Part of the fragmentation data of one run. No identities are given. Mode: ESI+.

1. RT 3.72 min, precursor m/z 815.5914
INTENSE, > 50 %: 457.2823; 815.5892
MODERATE, 15–50 %: 755.5651; 323.2250
FAINT, ≤ 15 %: 397.2613; 681.5294; 663.5215; 415.2712

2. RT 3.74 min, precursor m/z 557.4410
INTENSE, > 50 %: 378.2888; 557.4421
MODERATE, 15–50 %: 323.2248
FAINT, ≤ 15 %: 415.2695; 245.1586; 223.0483; 341.3055

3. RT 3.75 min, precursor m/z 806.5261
INTENSE, > 50 %: 448.2110; 806.5200
MODERATE, 15–50 %: 181.9540; 770.5385
FAINT, ≤ 15 %: 412.2359; 338.2011; 341.3071; 752.5447; 678.4809; 696.4947

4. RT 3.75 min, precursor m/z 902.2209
INTENSE, > 50 %: 690.5674; 723.0645; 902.2175
MODERATE, 15–50 %: 755.5621; 663.5269; 681.5370
FAINT, ≤ 15 %: 397.2629; 323.2241; 691.5751; 723.5657; 543.9293

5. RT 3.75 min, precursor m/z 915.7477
INTENSE, > 50 %: 557.4424
MODERATE, 15–50 %: 378.2889; 736.5956

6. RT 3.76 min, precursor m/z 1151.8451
INTENSE, > 50 %: 793.5410
MODERATE, 15–50 %: 792.5453
FAINT, ≤ 15 %: 1151.8574; 755.5659; 791.5442; 757.5712; 756.5592; 681.5308

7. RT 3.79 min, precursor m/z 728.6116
INTENSE, > 50 %: 549.4537; 370.3008; 339.2882
MODERATE, 15–50 %: 399.2959; 390.2742; 587.5381
FAINT, ≤ 15 %: 473.3210; 237.1666; 613.5489; 549.9506; 548.5019; 370.1928; 462.2953; 207.0777

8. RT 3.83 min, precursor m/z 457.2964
INTENSE, > 50 %: 323.2252
FAINT, ≤ 15 %: 397.2618; 341.2363

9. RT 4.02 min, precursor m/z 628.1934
INTENSE, > 50 %: 371.1003; 355.0695; 628.1937
MODERATE, 15–50 %: 445.1181; 223.0641; 281.0501; 266.9977; 341.0159; 429.0853
FAINT, ≤ 15 %: 593.1520; 297.0803; 207.0324; 611.1606

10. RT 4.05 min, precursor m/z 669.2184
INTENSE, > 50 %: 669.2209
MODERATE, 15–50 %: 59.0633
FAINT, ≤ 15 %: 311.3036; 312.2992; 429.2316; 609.1531; 279.0924; 195.0404; 164.9298; 565.0026; 116.9698

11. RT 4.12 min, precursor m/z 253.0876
INTENSE, > 50 %: 195.0358; 116.9681
MODERATE, 15–50 %: 59.0631
FAINT, ≤ 15 %: 253.0885; 134.9783

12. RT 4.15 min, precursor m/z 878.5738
INTENSE, > 50 %: 878.5713
MODERATE, 15–50 %: 527.3062; 693.3593; 471.2329; 731.4162
FAINT, ≤ 15 %: 749.4118; 581.2482; 749.4384; 415.1718; 637.3156; 675.3399; 415.1898; 637.2818; 843.5334; 805.4770; 619.2861; 675.3820; 563.2278; 563.2107; 583.3635; 605.5503; 861.5500; 843.5872; 787.4719; 619.3130; 619.2744

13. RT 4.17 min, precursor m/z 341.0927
INTENSE, > 50 %: 341.0960
MODERATE, 15–50 %: 324.3231
FAINT, ≤ 15 %: 229.0426; 152.0645; 259.0573; 307.2939; 65.0399; 57.0752; 307.3074

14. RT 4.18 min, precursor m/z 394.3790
INTENSE, > 50 %: 59.0628
MODERATE, 15–50 %: 232.9841; 377.2638; 293.0009; 195.1203; 377.3293; 149.0275
FAINT, ≤ 15 %: 150.0252; 311.0136; 151.0274; 152.0299; 146.8745; 100.1104; 359.2906; 113.0694; 195.1348

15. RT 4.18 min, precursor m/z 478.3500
INTENSE, > 50 %: 88.0774
MODERATE, 15–50 %: 371.1006; 461.3663; 281.0496
FAINT, ≤ 15 %: 383.3298; 460.3732; 355.0689; 100.1144; 223.0696; 391.2944; 83.0823

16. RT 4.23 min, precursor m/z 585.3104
INTENSE, > 50 %: 195.0359
MODERATE, 15–50 %: 585.3163
FAINT, ≤ 15 %: 116.9685; 311.3165

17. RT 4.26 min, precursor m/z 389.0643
INTENSE, > 50 %: 195.0361
MODERATE, 15–50 %: 116.9678; 371.0542
FAINT, ≤ 15 %: 389.0642

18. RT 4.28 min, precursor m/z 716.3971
INTENSE, > 50 %: 699.3793; 716.3998
MODERATE, 15–50 %: 565.2945; 119.0867; 565.3179; 497.1956; 431.2302; 699.4849
FAINT, ≤ 15 %: 563.2781; 133.0643; 678.4109; 699.5417; 432.1585; 411.2150; 403.1980

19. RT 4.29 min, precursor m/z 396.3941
INTENSE, > 50 %: 149.0234; 59.0616; 379.2142
MODERATE, 15–50 %: 396.3885; 101.0614
FAINT, ≤ 15 %: 249.0789; 113.1307; 261.1508; 232.9830; 57.0721; 309.0504; 379.3209

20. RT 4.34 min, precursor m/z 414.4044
INTENSE, > 50 %: 59.0628; 414.4040
MODERATE, 15–50 %: 232.9823; 294.0057; 233.9878; 293.0034; 397.3140; 354.0631
FAINT, ≤ 15 %: 302.1403; 397.2727; 301.1395; 337.3278; 312.0207; 88.0748; 252.0004; 100.1146; 148.8850; 146.8725; 271.1580; 397.3693; 354.0093; 325.3159; 379.2240; 341.0914; 195.0352

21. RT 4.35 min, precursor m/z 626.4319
INTENSE, > 50 %: 626.4404
FAINT, ≤ 15 %: 385.1615; 219.1017; 275.1619; 441.2316; 331.2248; 219.1737; 159.0824; 432.4013; 201.0907; 609.4681; 528.3953; 497.2946; 195.0303; 432.1073; 257.1591; 237.0832; 445.1368; 328.1908; 432.3735; 441.2046; 238.0879; 566.2482; 131.0896; 506.2599; 497.2721; 100.1105; 59.0621

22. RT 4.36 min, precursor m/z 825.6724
INTENSE, > 50 %: 541.3943; 825.6803
MODERATE, 15–50 %: 808.6512
FAINT, ≤ 15 %: 175.1306; 233.1740; 291.2150

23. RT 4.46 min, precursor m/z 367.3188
INTENSE, > 50 %: 367.3188
MODERATE, 15–50 %: 309.0376; 59.0619
FAINT, ≤ 15 %: 280.0921; 263.0129; 195.0397; 307.9770; 262.9694; 81.0697; 173.0754; 116.9651

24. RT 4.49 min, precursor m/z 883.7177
INTENSE, > 50 %: 599.4350; 883.7152
MODERATE, 15–50 %: 866.6914
FAINT, ≤ 15 %: 175.1316; 233.1736; 291.2178

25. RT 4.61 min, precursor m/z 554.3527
INTENSE, > 50 %: 217.0176
MODERATE, 15–50 %: 554.3538
FAINT, ≤ 15 %: 360.3182

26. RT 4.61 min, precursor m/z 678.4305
INTENSE, > 50 %: 339.3441; 340.3510; 338.3421
MODERATE, 15–50 %: 341.3517; 323.3212
FAINT, ≤ 15 %: 341.0939; 322.3189; 321.3159; 304.3086; 341.1111

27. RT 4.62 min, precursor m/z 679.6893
INTENSE, > 50 %: 340.3468; 679.6873; 341.3504; 339.3457
MODERATE, 15–50 %: 338.3425; 342.0995; 342.3545
FAINT, ≤ 15 %: 323.3260; 341.0927; 305.3048; 580.4301; 304.3138; 97.1012; 184.0741

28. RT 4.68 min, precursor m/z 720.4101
INTENSE, > 50 %: 720.4107
MODERATE, 15–50 %: 605.5509
FAINT, ≤ 15 %: 383.3989; 100.1126; 383.3250; 621.3074; 616.2725; 383.3423; 184.0724; 658.2685; 579.5329; 381.2978; 338.3410; 660.4527; 83.0895; 383.1218; 703.4728; 360.3307; 383.2824; 361.3317

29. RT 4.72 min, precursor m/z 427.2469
INTENSE, > 50 %: 427.2524
MODERATE, 15–50 %: 179.0011
FAINT, ≤ 15 %: 164.9858; 247.0638; 194.9962; 180.9816; 261.0814; 329.1397; 263.0616; 406.8315; 232.9883; 196.9818; 265.0743; 351.2570

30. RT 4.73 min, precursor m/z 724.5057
INTENSE, > 50 %: 338.3421; 724.5164
MODERATE, 15–50 %: 683.2344
FAINT, ≤ 15 %: 321.3148; 625.4118; 369.3386; 339.2878

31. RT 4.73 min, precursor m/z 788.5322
INTENSE, > 50 %: 337.2741
MODERATE, 15–50 %: 603.5356; 771.5143
FAINT, ≤ 15 %: 184.0727

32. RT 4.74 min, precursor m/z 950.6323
INTENSE, > 50 %: 950.6346
FAINT, ≤ 15 %: 765.4193; 709.3586; 821.4818; 259.1695; 803.4723; 691.3458; 747.4103; 621.3127; 859.5345; 543.2955; 599.3577; 915.6005; 877.5438; 471.2408; 897.5884; 655.4263; 841.5283; 638.3336; 415.1765; 673.5083; 527.3010; 785.4641; 221.1184; 933.5944; 639.4252; 947.5673; 583.3670

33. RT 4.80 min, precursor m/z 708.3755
INTENSE, > 50 %: 708.3774
FAINT, ≤ 15 %: 621.3086; 88.0769; 509.1848; 565.2444

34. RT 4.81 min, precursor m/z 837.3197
INTENSE, > 50 %: 643.2905; 837.3161
MODERATE, 15–50 %: 217.0186

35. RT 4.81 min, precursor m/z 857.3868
INTENSE, > 50 %: 237.0827; 672.5038
MODERATE, 15–50 %: 857.3853; 195.0351
FAINT, ≤ 15 %: 671.4990

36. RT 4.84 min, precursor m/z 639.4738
INTENSE, > 50 %: 622.3107
MODERATE, 15–50 %: 566.2499; 510.1881; 509.1852
FAINT, ≤ 15 %: 454.1273; 336.1819; 565.2476; 453.1235; 335.1779; 279.1157; 223.0529; 280.1189; 272.2104; 621.3089; 271.2070

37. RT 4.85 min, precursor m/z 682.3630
INTENSE, > 50 %: 622.3109; 682.3687
MODERATE, 15–50 %: 510.1858; 566.2487
FAINT, ≤ 15 %: 621.3122; 509.1846; 336.1790; 59.0617; 454.1240

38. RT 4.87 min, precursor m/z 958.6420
INTENSE, > 50 %: 621.3083
MODERATE, 15–50 %: 958.6385
FAINT, ≤ 15 %: 565.2469; 509.1833; 338.3430

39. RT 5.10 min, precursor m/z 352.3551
INTENSE, > 50 %: 352.3563; 232.9820
MODERATE, 15–50 %: 293.0060; 335.3343; 148.8878
FAINT, ≤ 15 %: 317.3223; 146.8763; 292.0201; 95.0856; 59.0623; 226.2180; 289.2523; 195.0351; 270.2779; 250.9978; 335.2462; 125.0928; 133.0895; 83.0849; 113.0602; 69.0705; 190.8974

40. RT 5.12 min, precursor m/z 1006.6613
INTENSE, > 50 %: 1006.6569
MODERATE, 15–50 %: 944.4612; 821.4479
FAINT, ≤ 15 %: 765.3798; 623.5077; 653.2592; 709.3237; 599.3201; 946.4751; 635.2453; 691.3050; 747.3848; 877.5188; 821.4848; 747.3593; 663.4915; 1003.3893; 1003.4429; 543.2659; 663.5112; 655.3941; 711.4431; 487.1970; 675.3504; 943.4604; 365.9452; 803.4343; 543.2322

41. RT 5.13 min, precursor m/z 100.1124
INTENSE, > 50 %: 55.0572; 83.0877; 100.1148
FAINT, ≤ 15 %: 53.0420

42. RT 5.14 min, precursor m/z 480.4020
INTENSE, > 50 %: 480.3994; 445.3665
MODERATE, 15–50 %: 439.3538
FAINT, ≤ 15 %: 339.2879; 427.3532; 174.1485; 139.0755; 463.3789; 307.2951; 165.1010; 163.1456

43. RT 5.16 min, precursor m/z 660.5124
INTENSE, > 50 %: 184.0732
MODERATE, 15–50 %: 660.5076
FAINT, ≤ 15 %: 519.4448

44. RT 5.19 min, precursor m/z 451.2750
INTENSE, > 50 %: 451.2728; 434.3377
MODERATE, 15–50 %: 59.0618; 390.9724; 195.0359; 149.0249
FAINT, ≤ 15 %: 276.1676; 150.0252; 233.1786; 116.9612; 57.0701; 85.1040; 308.1916; 64.0051; 289.1748; 71.0869

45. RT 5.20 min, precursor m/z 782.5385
INTENSE, > 50 %: 540.5328; 702.5829; 723.4889
MODERATE, 15–50 %: 207.9975; 764.5233; 184.0736; 424.3493; 522.5164; 599.4940; 597.4772; 724.5551; 575.4919
FAINT, ≤ 15 %: 504.5068; 577.5037; 382.3014; 522.5363; 638.4642; 146.9913; 641.5174; 284.2960; 779.9914; 780.0624; 599.5193; 381.2943; 702.6273

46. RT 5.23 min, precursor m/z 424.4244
INTENSE, > 50 %: 424.4217; 59.0622
MODERATE, 15–50 %: 165.0933
FAINT, ≤ 15 %: 239.1655; 149.0258; 195.0471; 407.2681; 239.1511; 325.2812; 361.2596; 407.3422

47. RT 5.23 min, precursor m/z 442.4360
INTENSE, > 50 %: 59.0629; 442.4370

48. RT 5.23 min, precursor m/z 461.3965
INTENSE, > 50 %: 461.3955
MODERATE, 15–50 %: 429.3683; 177.0882; 443.3926
FAINT, ≤ 15 %: 411.3770; 176.1573; 345.2901; 327.3109; 426.3749; 383.3726; 149.0954; 177.1187; 175.1576; 221.1550; 433.4081; 411.3484; 157.1406; 131.0873; 165.0894

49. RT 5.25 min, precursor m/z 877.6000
INTENSE, > 50 %: 600.5051
MODERATE, 15–50 %: 599.5010; 860.5313
FAINT, ≤ 15 %: 313.2731

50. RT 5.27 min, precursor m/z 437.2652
INTENSE, > 50 %: 437.2626; 59.0625; 256.9631
MODERATE, 15–50 %: 420.3223; 149.0209
FAINT, ≤ 15 %: 314.9823; 420.4276; 375.7152; 195.0334; 150.0292; 71.0914; 274.9830; 100.1135; 116.9635; 85.1011

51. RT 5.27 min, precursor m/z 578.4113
INTENSE, > 50 %: 195.0360
MODERATE, 15–50 %: 578.4138
FAINT, ≤ 15 %: 116.9676

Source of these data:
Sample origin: Mus musculus
This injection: treatment: high-fat diet (54% kcal lard); genotype: db/+ heterozygote; method: QTOF positive mode; time: 36 weeks of age; strain: BL6 (C57BL/6J); material: sciatic nerve
Project: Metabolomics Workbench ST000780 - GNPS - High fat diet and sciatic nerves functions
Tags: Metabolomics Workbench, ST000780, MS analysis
